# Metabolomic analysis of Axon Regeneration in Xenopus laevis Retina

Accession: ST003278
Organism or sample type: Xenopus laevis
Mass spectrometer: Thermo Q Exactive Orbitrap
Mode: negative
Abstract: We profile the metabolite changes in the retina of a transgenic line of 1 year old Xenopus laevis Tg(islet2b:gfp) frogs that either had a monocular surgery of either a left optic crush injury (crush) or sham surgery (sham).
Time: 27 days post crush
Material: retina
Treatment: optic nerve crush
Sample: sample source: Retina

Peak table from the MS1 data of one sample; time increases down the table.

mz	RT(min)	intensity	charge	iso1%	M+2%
415.647	14.58	2.7e3	-	-	-
87.720	14.58	2.2e3	-	-	-
194.905	14.58	2.1e3	-	-	-
92.006	14.65	2.8e4	-	-	-
92.927	14.65	2.7e4	-	-	-
94.924	14.65	1.9e4	-	-	-
94.989	14.65	1.7e4	-	-	-
93.007	14.65	1.2e4	-	-	-
129.975	14.65	9.6e3	-	-	-
136.861	14.65	9.4e3	-	-	-
195.805	14.65	4.6e3	-	-	-
179.841	14.65	3.7e3	-	-	-
217.860	14.65	3.0e3	-	-	-
189.931	14.65	2.9e3	-	-	-
90.979	14.65	2.0e3	-	-	-
91.026	14.65	1.7e3	-	-	-
186.918	14.65	1.6e3	-	-	-
219.855	14.67	3.7e4	-	-	-
221.852	14.67	3.6e4	-	-	-
119.034	14.67	2.1e4	-	-	-
209.833	14.67	1.4e4	-	-	-
223.849	14.67	1.2e4	-	-	-
469.713	14.67	5.8e3	-	-	-
194.988	14.67	4.9e3	-	-	-
166.834	14.67	4.4e3	-	-	-
196.947	14.67	4.4e3	-	-	-
164.837	14.67	3.9e3	-	-	-
87.711	14.67	1.7e3	-	-	-
142.896	14.67	1.5e3	-	-	-
136.862	14.69	3.6e4	-	-	-
205.839	14.69	3.6e4	1	3	106
180.972	14.69	3.4e4	-	-	-
259.816	14.69	2.9e4	-	-	-
164.835	14.69	2.7e4	-	-	-
159.844	14.69	2.3e4	-	-	-
123.901	14.69	2.2e4	-	-	-
441.682	14.69	2.2e4	-	-	-
439.685	14.69	2.0e4	-	-	-
162.842	14.69	1.8e4	-	-	-
127.000	14.69	1.7e4	-	-	-
